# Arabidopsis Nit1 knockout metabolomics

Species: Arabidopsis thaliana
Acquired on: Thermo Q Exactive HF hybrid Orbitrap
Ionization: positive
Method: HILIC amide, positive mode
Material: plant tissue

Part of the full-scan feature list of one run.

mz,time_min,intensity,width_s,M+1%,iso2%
155.0816,1.44,9.8e5,4,4,-
88.0759,1.46,4.2e6,12,5,-
131.0817,1.46,2.5e6,2,5,-
139.0867,1.46,1.1e6,2,-,-
130.0864,1.46,1.4e6,3,6,9
252.0184,1.47,4.8e6,4,7,12
146.0604,1.48,1.8e6,6,-,-
203.1103,1.50,1.9e6,4,11,7
118.0864,1.50,1.4e6,3,8,-
124.0588,1.50,7.5e6,2,2,-
163.1330,1.51,2.3e6,13,-,-
118.0653,1.51,1.8e6,7,-,-
88.0758,1.54,3.9e6,6,-,-
122.0715,1.55,1.3e6,2,6,-
166.0357,1.56,2.0e6,2,5,8
92.0370,1.58,1.3e6,1,6,-
121.9663,1.60,3.9e6,2,3,66
88.0758,1.60,3.7e6,2,-,-
191.0817,1.60,3.4e6,3,10,-
174.1127,1.60,1.5e6,3,-,-
61.0400,1.60,1.1e6,19,-,-
118.0653,1.61,1.8e6,6,-,-
103.9557,1.62,7.1e6,3,2,43
126.0551,1.62,2.2e6,6,-,-
131.9619,1.62,1.1e6,3,-,-
121.9664,1.63,6.0e6,2,2,43
104.0708,1.63,1.4e6,3,-,-
123.0555,1.64,2.4e6,3,-,-
170.1178,1.65,4.8e6,7,-,-
88.0759,1.65,3.6e6,4,-,-
322.0926,1.65,3.1e6,4,17,-
151.0790,1.66,1.5e6,3,9,6
139.0504,1.67,2.0e6,7,7,-
118.0653,1.68,1.7e6,8,-,-
214.0852,1.68,1.0e6,4,-,-
144.9823,1.70,3.9e6,2,-,-
214.2531,1.70,1.6e6,3,16,-
308.1245,1.70,1.3e6,3,18,-
96.0445,1.70,1.3e6,2,5,-
121.0398,1.70,1.1e6,6,8,-
290.0697,1.70,1.4e6,5,12,5
130.0501,1.70,1.0e6,8,-,-
188.0920,1.71,9.8e5,3,-,-
87.0555,1.78,5.4e6,3,3,-
118.0653,1.78,1.7e6,4,-,-
206.1213,1.79,7.0e6,3,9,4
88.0758,1.79,3.7e6,14,-,-
232.1196,1.79,1.2e6,11,10,5
92.0370,1.82,1.1e6,6,-,-
813.2586,1.82,1.3e6,9,43,12
446.1662,1.82,1.1e6,4,23,-
387.2019,1.82,1.1e6,3,22,-
517.1711,1.82,1.1e6,11,-,-
278.1504,1.82,1.0e6,6,16,-
116.0708,1.87,1.3e6,5,-,-
137.0633,1.89,7.6e6,3,6,4
535.1818,1.89,6.6e6,8,28,7
808.3033,1.89,5.1e6,10,42,13
130.1592,1.89,1.9e6,12,-,-
130.0501,1.89,1.3e6,7,9,-
102.0551,1.89,1.2e6,3,-,-
303.1343,1.89,1.0e6,4,23,-
118.0653,1.90,1.8e6,5,-,-
144.9824,1.91,7.3e6,7,-,-
122.0966,1.93,5.3e6,3,8,-
91.0544,1.93,1.3e6,2,-,-
118.0652,1.93,2.8e6,1,-,-
210.0975,1.93,1.9e6,4,8,-
144.1749,1.97,1.3e6,3,16,-
147.0442,1.98,5.9e6,4,13,-
180.1021,1.98,1.7e6,2,13,-
179.0704,1.98,1.7e6,5,11,-
168.0657,1.98,1.5e6,21,-,-
118.0653,1.99,7.6e6,5,8,-
91.0544,1.99,4.9e6,5,8,-
109.0432,1.99,4.4e6,6,-,-
137.0599,1.99,3.0e6,7,8,-
109.0456,1.99,2.7e6,6,-,-
419.1555,1.99,1.9e6,6,16,-
202.1262,1.99,1.3e6,6,-,-
92.0370,1.99,1.2e6,6,-,-
102.0551,2.00,1.1e6,10,-,-
137.0963,2.01,2.1e6,6,-,-
95.0493,2.01,1.6e6,6,-,-
146.9805,2.03,6.8e6,7,-,-
67.0545,2.03,1.0e6,4,-,-
155.0704,2.04,5.4e6,4,9,-
133.1013,2.04,2.7e6,5,-,-
179.0741,2.04,2.6e6,4,7,4
161.0633,2.04,2.1e6,5,9,-
105.0337,2.04,1.6e6,5,-,-
127.1232,2.04,1.8e6,2,4,-
225.0759,2.04,1.5e6,5,14,-
146.0603,2.05,1.6e6,3,12,-
207.0768,2.05,1.2e6,4,7,-
130.1592,2.06,2.2e6,8,-,-
223.1332,2.08,3.5e6,5,-,-
369.1914,2.08,3.5e6,5,28,-
88.0759,2.09,3.8e6,9,-,-
123.0442,2.10,5.1e6,5,8,-
145.0497,2.11,5.2e6,5,-,-
165.1276,2.11,4.8e6,4,10,-
387.2019,2.11,4.6e6,6,20,3
85.0285,2.11,3.9e6,3,6,-
189.1276,2.11,3.5e6,4,11,-
97.0286,2.11,3.0e6,5,-,-
183.1383,2.11,2.8e6,4,14,-
107.0857,2.11,2.5e6,5,11,-
146.0813,2.11,2.4e6,4,7,-
163.0603,2.11,2.3e6,5,10,-
86.0602,2.11,2.3e6,4,7,-
127.0391,2.11,2.2e6,9,-,-
147.1170,2.11,2.0e6,4,-,-
105.0337,2.11,1.7e6,4,11,-
149.0963,2.11,1.6e6,4,11,-
123.0806,2.11,1.6e6,4,-,-
167.1069,2.11,1.4e6,4,10,-
425.1578,2.11,1.3e6,5,20,-
432.2597,2.11,1.2e6,6,26,-
409.1837,2.11,1.1e6,6,27,-
121.1014,2.11,1.1e6,6,-,-
92.0370,2.11,1.1e6,3,-,-
241.1073,2.11,1.0e6,3,-,-
392.0748,2.11,9.6e5,4,-,-
123.0443,2.11,4.7e6,2,9,-
323.0532,2.11,3.2e6,5,15,8
136.0619,2.11,2.1e6,2,-,-
307.0792,2.13,4.0e6,5,15,-
85.0286,2.13,3.5e6,4,7,-
220.0819,2.13,2.0e6,4,-,-
421.1474,2.13,1.6e6,5,20,-
437.1215,2.13,9.6e5,5,24,-
330.1552,2.14,1.7e6,6,-,-
136.0619,2.14,6.4e6,2,6,-
155.1544,2.15,2.2e6,3,-,-
195.0623,2.16,1.8e6,4,-,-
393.1888,2.16,1.4e6,4,22,-
121.9663,2.16,1.4e6,5,-,-
133.1013,2.16,9.1e6,6,11,-
136.0619,2.16,8.9e6,3,4,-
137.0963,2.16,5.3e6,6,10,-
74.5225,2.16,2.9e6,4,-,-
404.1557,2.16,2.2e6,8,-,-
85.0286,2.16,2.1e6,3,-,-
103.9557,2.16,2.0e6,8,-,-
74.5239,2.16,1.7e6,4,-,-
409.1631,2.16,1.5e6,4,25,-
360.0192,2.16,1.4e6,3,-,-
280.1394,2.16,1.4e6,5,8,-
438.0941,2.16,1.3e6,4,-,-
149.1327,2.16,1.3e6,5,10,-
310.1324,2.16,1.3e6,6,10,-
416.2646,2.16,1.2e6,4,26,-
256.9841,2.16,1.1e6,2,-,-
135.0806,2.16,1.1e6,7,10,-
100.0759,2.18,8.2e6,16,-,-
250.0937,2.19,1.7e6,5,-,-
197.1176,2.19,1.3e6,5,-,-
376.1970,2.19,1.2e6,4,-,-
328.1911,2.21,1.8e6,3,22,-
359.1706,2.22,6.3e6,4,18,-
366.2128,2.22,5.1e6,6,16,-
319.1503,2.22,2.2e6,4,14,-
95.0493,2.22,1.7e6,4,-,-
350.2180,2.22,1.7e6,5,17,-
191.0665,2.22,1.6e6,13,-,-
274.1289,2.22,1.6e6,4,14,-
268.1395,2.22,1.5e6,4,-,-
187.1332,2.22,1.5e6,4,12,-
207.1019,2.22,1.4e6,5,16,-
385.1862,2.22,1.3e6,5,-,-
224.0768,2.25,6.4e6,17,6,-
173.0712,2.25,5.1e6,5,-,-
88.0758,2.25,3.8e6,39,-,-
282.1551,2.25,2.7e6,8,11,-
197.0924,2.25,2.1e6,4,10,-
227.1280,2.25,1.5e6,5,13,-
387.1293,2.25,1.2e6,7,21,-
189.0396,2.25,1.0e6,18,-,-
185.0923,2.25,9.9e5,8,-,-
206.0663,2.25,9.7e5,8,-,-
127.0504,2.26,4.3e6,1,-,-
146.9805,2.29,5.9e6,26,-,-
431.3929,2.29,5.2e6,5,25,4
370.1220,2.29,4.9e6,8,-,-
223.1332,2.29,2.9e6,11,15,-
186.0764,2.29,2.7e6,7,8,-
418.2078,2.29,2.3e6,5,25,-
91.0544,2.29,2.2e6,5,8,-
371.1270,2.29,2.1e6,5,14,28
158.1178,2.29,2.0e6,3,8,-
184.0607,2.29,1.8e6,12,-,-
439.2233,2.29,1.5e6,3,33,-
189.0760,2.29,1.3e6,5,-,-
239.1282,2.29,1.3e6,5,16,-
401.1383,2.29,1.1e6,5,22,-
374.1816,2.30,9.7e5,5,18,-
130.1592,2.32,6.9e6,8,8,-
243.0979,2.32,4.5e6,5,11,-
117.0548,2.32,1.2e6,5,-,-
99.0442,2.32,1.0e6,5,-,-
116.1436,2.33,1.5e6,3,-,-
283.1214,2.34,2.1e6,5,15,-
362.1451,2.34,1.7e6,6,-,-
121.0683,2.34,1.7e6,4,-,-
183.0655,2.35,1.4e6,8,13,-
207.1786,2.35,1.2e6,2,-,-
290.0697,2.35,2.2e6,8,-,-
403.3616,2.36,8.6e6,4,26,-
251.0920,2.36,2.6e6,2,-,-
176.0709,2.36,1.5e6,5,-,-
535.1817,2.36,1.2e6,8,29,-
77.5396,2.36,1.2e6,2,-,-
122.0966,2.36,1.1e6,38,-,-
254.1602,2.38,1.0e6,4,-,-
188.1284,2.39,3.7e6,18,10,-
242.0874,2.39,2.6e6,18,8,-
170.1178,2.40,6.1e6,31,-,-
368.0838,2.40,3.8e6,5,14,8
239.0917,2.40,8.7e6,7,13,-
381.1146,2.40,4.5e6,23,15,-
346.0774,2.40,3.7e6,11,16,-
257.1023,2.40,3.1e6,9,-,-
118.0653,2.40,3.0e6,37,-,-
328.0668,2.40,2.3e6,7,17,-
310.0241,2.40,2.2e6,8,13,14
266.1602,2.40,2.0e6,4,9,-
316.1396,2.40,1.6e6,6,16,-
147.0443,2.40,1.5e6,6,-,-
109.0432,2.40,1.1e6,8,-,-
171.0766,2.40,1.0e6,10,-,-
146.0636,2.41,4.8e6,69,-,-
388.2008,2.41,1.4e6,5,21,-
119.1069,2.42,4.2e6,3,-,-
149.1367,2.43,1.8e6,3,-,-
137.0599,2.43,1.4e6,12,-,-
322.1866,2.43,1.0e6,7,-,-
100.0759,2.44,7.9e6,10,-,-
375.3302,2.44,6.0e6,4,24,4
120.0446,2.45,2.3e6,6,-,-
464.2133,2.45,1.5e6,8,29,-
254.1391,2.46,2.1e6,2,-,-
161.0446,2.46,1.9e6,14,-,-
138.0552,2.46,1.4e6,7,-,-
113.0235,2.46,5.9e6,2,-,-
85.0285,2.46,2.2e6,6,-,-
144.1385,2.47,3.3e6,4,8,-
164.0742,2.47,3.1e6,3,-,-
221.1175,2.47,1.8e6,9,-,-
155.0704,2.47,1.7e6,10,13,-
441.1371,2.47,1.1e6,7,23,-
217.1371,2.47,9.9e5,2,-,-
101.0599,2.48,1.4e6,2,-,-
145.0497,2.49,3.3e6,4,-,-
100.0760,2.50,6.7e6,4,-,-
313.0325,2.50,3.8e6,5,10,7
149.0434,2.50,2.8e6,4,8,-
130.0501,2.51,8.5e6,20,-,-
145.0497,2.51,6.0e6,3,5,6
85.0285,2.51,5.1e6,5,-,-
297.0586,2.51,4.0e6,3,8,-
123.0442,2.51,2.2e6,9,12,-
257.0659,2.51,1.7e6,7,16,-
101.0599,2.51,1.6e6,3,-,-
136.0619,2.51,1.4e6,7,-,-
403.3615,2.51,1.2e6,3,16,-
109.0286,2.51,1.1e6,6,-,-
105.0337,2.51,1.0e6,11,-,-
285.0973,2.52,7.7e6,7,17,-
119.0527,2.52,7.2e6,3,-,-
271.1656,2.52,4.2e6,18,13,-
97.0286,2.52,3.9e6,4,6,-
127.0392,2.52,2.9e6,6,9,-
95.0129,2.52,2.8e6,4,-,-
163.0603,2.52,2.7e6,6,-,-
342.2127,2.52,2.3e6,5,22,-
112.0395,2.52,1.8e6,11,-,-
320.1344,2.52,1.6e6,6,17,-
369.1914,2.52,1.1e6,6,24,-
307.0791,2.52,1.0e6,7,-,-
135.0918,2.53,1.6e6,2,-,-
178.1342,2.53,1.5e6,3,-,-
132.1021,2.53,1.1e6,2,-,-
532.2184,2.54,1.2e6,2,-,-
226.1522,2.54,1.0e6,7,-,-
323.0531,2.54,9.8e5,7,-,-
147.1170,2.54,9.7e5,7,-,-
458.2181,2.55,3.5e6,3,27,-
161.1109,2.56,2.6e6,3,-,-
225.1488,2.56,8.3e6,7,-,-
192.0657,2.56,4.6e6,7,-,-
146.1178,2.56,4.1e6,2,9,-
165.1276,2.56,2.4e6,7,7,-
107.0857,2.56,1.4e6,9,-,-
401.1560,2.56,1.1e6,7,-,-
375.3303,2.57,1.1e6,3,-,-
189.1277,2.59,1.5e6,9,-,-
183.1382,2.59,1.3e6,7,-,-
237.1125,2.59,5.6e6,6,12,-
191.1433,2.59,5.3e6,6,-,-
81.0336,2.59,5.0e6,2,-,-
371.2070,2.59,4.0e6,7,-,-
209.1539,2.59,4.0e6,10,-,-
116.0708,2.59,3.1e6,4,-,-
133.1013,2.59,2.7e6,6,-,-
243.0979,2.59,2.4e6,7,-,-
207.0767,2.59,2.1e6,5,11,-
137.0963,2.59,1.9e6,5,-,-
190.1076,2.59,1.7e6,5,-,-
234.1339,2.59,1.5e6,8,-,-
125.0599,2.59,1.3e6,4,-,-
808.3035,2.59,1.1e6,6,-,-
224.1285,2.59,1.1e6,2,-,-
442.1713,2.59,1.0e6,6,30,-
222.0764,2.59,1.0e6,6,-,-
139.1232,2.59,1.0e6,3,-,-
189.1423,2.62,4.5e6,2,8,-
359.1706,2.62,2.2e6,7,-,-
366.2127,2.62,1.4e6,9,-,-
535.1817,2.62,1.2e6,7,31,-
176.1470,2.63,4.0e6,2,-,-
299.0532,2.65,7.1e6,5,13,7
283.0792,2.65,5.9e6,4,14,-
170.0814,2.65,3.1e6,5,8,-
116.0708,2.65,2.9e6,8,6,-
178.0899,2.65,2.8e6,15,-,-
288.1446,2.65,2.7e6,8,17,-
341.1713,2.65,2.3e6,6,20,-
69.5293,2.65,1.9e6,6,-,-
197.1175,2.65,1.7e6,10,12,-
98.0602,2.65,1.7e6,6,-,-
69.5306,2.65,1.1e6,6,-,-
186.0764,2.65,1.0e6,10,-,-
92.0370,2.66,1.3e6,4,-,-
243.0864,2.66,1.3e6,6,-,-
132.1020,2.66,1.2e6,3,-,-
306.1551,2.66,1.2e6,8,18,-
137.0599,2.66,1.1e6,8,-,-
123.0918,2.67,1.2e6,3,-,-
135.0918,2.68,2.3e6,4,9,-
387.2019,2.69,3.5e6,13,-,-
181.0860,2.69,1.2e6,4,-,-
103.0578,2.70,3.8e6,7,-,-
163.0755,2.70,1.2e6,5,-,-
152.1072,2.70,1.2e6,3,-,-
80.1342,2.72,3.1e6,1,-,-
132.0657,2.72,2.4e6,4,8,-
114.0552,2.72,2.1e6,4,-,-
418.2077,2.72,4.6e6,6,22,-
352.1508,2.72,4.6e6,5,19,-
280.1031,2.72,3.6e6,13,-,-
223.1332,2.72,3.0e6,9,14,-
162.1313,2.72,2.1e6,2,-,-
506.2391,2.72,1.5e6,3,32,-
245.0660,2.72,1.5e6,13,-,-
266.1602,2.72,1.2e6,6,13,-
192.0505,2.74,4.5e6,9,6,-
296.1708,2.74,1.6e6,7,-,-
183.0655,2.74,1.3e6,10,-,-
282.1551,2.74,1.2e6,11,-,-
173.0712,2.74,1.1e6,4,-,-
109.0762,2.74,1.1e6,2,-,-
88.1122,2.75,5.2e6,2,5,-
457.2339,2.75,2.6e6,3,24,-
131.0639,2.75,1.7e6,2,-,-
118.1227,2.77,2.7e6,1,10,-
156.1385,2.77,2.4e6,3,-,-
100.0758,2.78,7.4e6,10,-,-
118.1228,2.78,4.5e6,2,6,-
81.0336,2.79,5.5e6,5,-,-
119.1068,2.79,2.5e6,4,-,-
109.0762,2.80,2.4e6,3,-,-
132.1385,2.80,1.9e6,3,-,-
221.1288,2.81,1.6e6,2,-,-
386.1213,2.81,8.2e6,7,-,-
204.1135,2.81,6.7e6,2,12,-
409.1111,2.81,6.7e6,9,20,-
147.0443,2.81,6.0e6,7,-,-
113.0235,2.81,5.7e6,8,-,-
114.1279,2.81,5.1e6,4,-,-
432.1870,2.81,3.8e6,9,32,-
364.0879,2.81,3.1e6,11,-,-
91.0544,2.81,3.1e6,4,-,-
119.0493,2.81,2.8e6,7,-,-
795.2327,2.81,2.6e6,7,36,-
97.0286,2.81,2.0e6,15,-,-
790.2775,2.81,1.7e6,6,-,-
192.0422,2.81,1.6e6,7,-,-
325.1075,2.81,1.3e6,8,-,-
127.0391,2.81,1.3e6,7,-,-
347.0614,2.81,1.2e6,7,-,-
209.1288,2.81,1.1e6,3,-,-
193.0497,2.82,1.3e6,9,-,-
679.2028,2.82,1.0e6,8,40,-
161.1109,2.83,2.0e6,2,-,-
121.0762,2.83,2.0e6,3,-,-
176.0426,2.84,1.1e6,6,-,-
119.1068,2.85,4.3e6,5,8,-
225.0628,2.85,3.6e6,9,-,-
225.0864,2.85,3.1e6,8,-,-
